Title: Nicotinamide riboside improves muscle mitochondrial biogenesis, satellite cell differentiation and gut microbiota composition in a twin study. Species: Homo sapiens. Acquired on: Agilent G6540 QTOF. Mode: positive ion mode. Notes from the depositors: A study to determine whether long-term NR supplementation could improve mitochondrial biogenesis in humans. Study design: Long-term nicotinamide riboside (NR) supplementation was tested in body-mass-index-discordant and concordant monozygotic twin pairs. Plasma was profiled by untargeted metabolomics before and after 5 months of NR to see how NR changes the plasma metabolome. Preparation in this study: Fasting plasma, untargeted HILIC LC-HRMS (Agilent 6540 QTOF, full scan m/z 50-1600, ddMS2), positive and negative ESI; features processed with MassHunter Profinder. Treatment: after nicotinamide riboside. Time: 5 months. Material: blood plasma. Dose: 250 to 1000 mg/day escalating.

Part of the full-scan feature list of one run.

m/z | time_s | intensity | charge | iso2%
133.076 | 170 | 6.1e2 | - | -
497.420 | 170 | 5.8e2 | - | -
256.262 | 170 | 4.4e2 | - | -
173.127 | 170 | 4.4e2 | - | -
325.199 | 170 | 4.0e2 | - | -
909.546 | 170 | 1.2e3 | 1 | 30
333.299 | 170 | 8.6e2 | - | -
139.050 | 170 | 5.8e2 | - | -
672.524 | 170 | 5.3e2 | - | -
146.118 | 170 | 4.6e2 | - | -
484.409 | 170 | 4.2e2 | - | -
336.316 | 171 | 1.1e3 | - | -
887.564 | 171 | 6.3e2 | 1 | -
319.285 | 171 | 4.5e2 | - | -
358.094 | 172 | 8.8e2 | - | -
557.445 | 172 | 7.8e2 | - | -
351.329 | 172 | 7.3e2 | - | -
710.209 | 172 | 5.8e2 | - | -
931.530 | 172 | 4.6e2 | - | -
408.332 | 172 | 4.4e2 | - | -
117.138 | 172 | 4.3e2 | - | -
162.127 | 172 | 4.8e2 | - | -
625.521 | 172 | 4.1e2 | - | -
133.103 | 172 | 3.8e2 | - | -
276.196 | 173 | 1.3e3 | - | -
285.299 | 173 | 7.4e2 | - | -
386.125 | 173 | 6.8e2 | - | -
381.340 | 173 | 6.7e2 | - | -
199.131 | 173 | 5.5e2 | - | -
440.353 | 173 | 4.6e2 | - | -
115.087 | 173 | 3.8e2 | - | -
541.449 | 174 | 8.6e2 | - | -
158.068 | 174 | 5.9e2 | - | -
234.098 | 174 | 4.9e2 | - | -
300.203 | 174 | 4.7e2 | - | -
440.378 | 174 | 7.2e2 | - | -
193.142 | 174 | 6.8e2 | - | -
142.098 | 174 | 5.1e2 | - | -
272.231 | 174 | 4.6e2 | - | -
90.935 | 175 | 8.4e2 | - | -
538.537 | 175 | 6.0e2 | - | -
251.152 | 175 | 5.5e2 | - | -
251.185 | 175 | 4.3e2 | - | -
181.169 | 175 | 3.8e2 | - | -
408.178 | 175 | 3.7e2 | - | -
542.435 | 175 | 3.7e2 | - | -
157.133 | 175 | 5.3e2 | - | -
203.063 | 176 | 6.1e2 | - | -
172.132 | 176 | 5.1e2 | - | -
131.162 | 177 | 7.6e2 | - | -
229.198 | 177 | 5.4e2 | - | -
166.086 | 177 | 4.3e2 | - | -
599.502 | 177 | 9.2e2 | - | -
226.181 | 177 | 7.9e2 | - | -
391.341 | 177 | 6.9e2 | 1 | -
300.200 | 177 | 4.2e2 | - | -
396.357 | 177 | 4.1e2 | - | -
243.205 | 177 | 4.0e2 | - | -
604.385 | 178 | 7.3e2 | - | -
181.133 | 178 | 6.3e2 | - | -
344.224 | 178 | 4.0e2 | - | -
629.544 | 178 | 5.1e2 | - | -
881.516 | 178 | 4.9e2 | - | -
145.077 | 178 | 4.2e2 | - | -
377.326 | 179 | 1.3e3 | - | -
158.963 | 179 | 7.5e2 | - | -
185.165 | 179 | 4.7e2 | - | -
356.077 | 179 | 4.2e2 | - | -
337.312 | 179 | 4.0e2 | - | -
665.460 | 179 | 3.8e2 | - | -
378.326 | 180 | 5.8e2 | - | -
272.235 | 180 | 5.1e2 | - | -
174.123 | 180 | 4.8e2 | - | -
243.207 | 180 | 4.3e2 | - | -
352.322 | 180 | 4.2e2 | - | -
250.178 | 180 | 3.9e2 | - | -
208.135 | 180 | 4.2e2 | - | -
340.352 | 180 | 4.1e2 | - | -
537.531 | 181 | 7.8e2 | - | -
337.144 | 181 | 7.8e2 | - | -
231.174 | 181 | 6.8e2 | - | -
450.320 | 181 | 4.3e2 | - | -
312.158 | 181 | 4.2e2 | - | -
453.344 | 181 | 3.9e2 | - | -
322.286 | 181 | 6.2e2 | - | -
157.170 | 181 | 4.8e2 | - | -
272.231 | 182 | 5.7e2 | - | -
127.086 | 182 | 5.5e2 | - | -
422.345 | 182 | 4.1e2 | - | -
629.502 | 182 | 4.0e2 | - | -
199.130 | 183 | 9.8e2 | - | -
243.290 | 183 | 7.6e2 | - | -
131.162 | 183 | 4.2e2 | - | -
139.049 | 183 | 7.1e2 | - | -
187.058 | 183 | 5.1e2 | - | -
222.112 | 183 | 4.4e2 | - | -
347.315 | 183 | 4.2e2 | - | -
472.370 | 183 | 3.8e2 | - | -
114.055 | 184 | 8.1e2 | - | -
226.181 | 184 | 7.5e2 | - | -
242.222 | 184 | 7.3e2 | - | -
136.050 | 184 | 4.7e2 | - | -
280.236 | 184 | 4.7e2 | - | -
141.102 | 184 | 4.2e2 | - | -
364.306 | 184 | 4.2e2 | - | -
150.112 | 185 | 1.2e3 | - | -
391.284 | 185 | 5.9e2 | - | -
603.534 | 185 | 5.7e2 | - | -
454.373 | 185 | 5.1e2 | - | -
325.202 | 185 | 4.3e2 | - | -
198.159 | 185 | 3.9e2 | - | -
105.042 | 185 | 3.7e2 | - | -
520.341 | 186 | 4.0e2 | - | -
396.331 | 186 | 3.9e2 | - | -
537.535 | 186 | 1.2e3 | 1 | -
243.288 | 186 | 8.6e2 | - | -
197.129 | 186 | 8.0e2 | - | -
316.321 | 186 | 5.8e2 | - | -
251.185 | 186 | 5.7e2 | - | -
195.149 | 186 | 5.0e2 | - | -
601.520 | 186 | 4.8e2 | - | -
282.280 | 187 | 1.0e3 | - | -
125.938 | 188 | 1.2e3 | - | -
86.908 | 188 | 9.9e2 | - | -
239.149 | 188 | 8.7e2 | - | -
168.123 | 188 | 7.9e2 | - | -
142.097 | 188 | 5.5e2 | - | -
193.144 | 188 | 4.7e2 | - | -
601.471 | 188 | 4.3e2 | - | -
199.129 | 188 | 8.0e2 | - | -
702.536 | 188 | 5.2e2 | - | -
385.350 | 188 | 4.6e2 | - | -
363.312 | 189 | 9.2e2 | - | -
615.486 | 189 | 6.9e2 | - | -
688.521 | 189 | 5.0e2 | - | -
708.500 | 189 | 4.7e2 | - | -
356.075 | 189 | 3.8e2 | - | -
336.312 | 189 | 1.0e3 | - | -
409.370 | 189 | 7.8e2 | - | -
359.124 | 189 | 5.7e2 | - | -
272.235 | 189 | 5.6e2 | - | -
309.300 | 189 | 5.4e2 | - | -
386.125 | 189 | 4.4e2 | - | -
319.284 | 189 | 4.1e2 | - | -
170.129 | 189 | 4.1e2 | - | -
542.426 | 189 | 4.0e2 | - | -
300.204 | 190 | 6.0e2 | - | -
644.494 | 191 | 8.9e2 | - | -
223.216 | 191 | 4.9e2 | - | -
228.232 | 191 | 4.1e2 | - | -
147.056 | 191 | 3.9e2 | - | -
440.384 | 191 | 5.7e2 | - | -
289.294 | 191 | 5.4e2 | - | -
199.181 | 191 | 4.0e2 | - | -
333.298 | 192 | 7.6e2 | - | -
708.493 | 192 | 5.0e2 | - | -
703.540 | 192 | 4.4e2 | - | -
498.399 | 192 | 4.1e2 | - | -
312.325 | 192 | 1.3e3 | - | -
628.498 | 192 | 7.7e2 | - | -
494.812 | 192 | 7.4e2 | - | -
167.153 | 192 | 4.7e2 | - | -
453.398 | 193 | 1.0e3 | - | -
266.223 | 193 | 8.2e2 | - | -
206.191 | 193 | 5.5e2 | - | -
181.134 | 193 | 4.5e2 | - | -
171.149 | 193 | 4.3e2 | - | -
111.091 | 193 | 4.0e2 | - | -
144.102 | 194 | 1.8e3 | - | -
168.123 | 194 | 7.0e2 | - | -
60.080 | 194 | 6.0e2 | - | -
213.197 | 194 | 5.7e2 | - | -
378.330 | 194 | 4.9e2 | - | -
157.169 | 194 | 4.7e2 | - | -
347.313 | 194 | 4.5e2 | - | -
199.130 | 194 | 6.4e2 | - | -
234.222 | 194 | 6.2e2 | - | -
256.176 | 194 | 5.1e2 | - | -
615.490 | 194 | 5.0e2 | - | -
196.146 | 194 | 4.5e2 | - | -
156.113 | 194 | 3.9e2 | - | -
190.912 | 196 | 1.0e3 | - | -
189.054 | 196 | 8.3e2 | - | -
422.304 | 196 | 8.1e2 | - | -
274.872 | 196 | 7.7e2 | - | -
360.832 | 196 | 5.1e2 | - | -
358.834 | 196 | 1.2e3 | - | -
466.294 | 196 | 5.9e2 | - | -
702.407 | 196 | 5.0e2 | - | -
442.796 | 196 | 4.1e2 | - | -
376.297 | 197 | 9.2e2 | - | -
946.566 | 197 | 7.2e2 | - | -
864.603 | 197 | 5.3e2 | - | -
882.574 | 197 | 9.0e2 | - | -
183.006 | 197 | 8.8e2 | - | -
189.051 | 197 | 8.2e2 | - | -
265.131 | 197 | 5.7e2 | - | -
1214.419 | 198 | 1.6e3 | 1 | -
966.534 | 198 | 1.2e3 | 1 | -
1005.516 | 198 | 1.0e3 | - | -
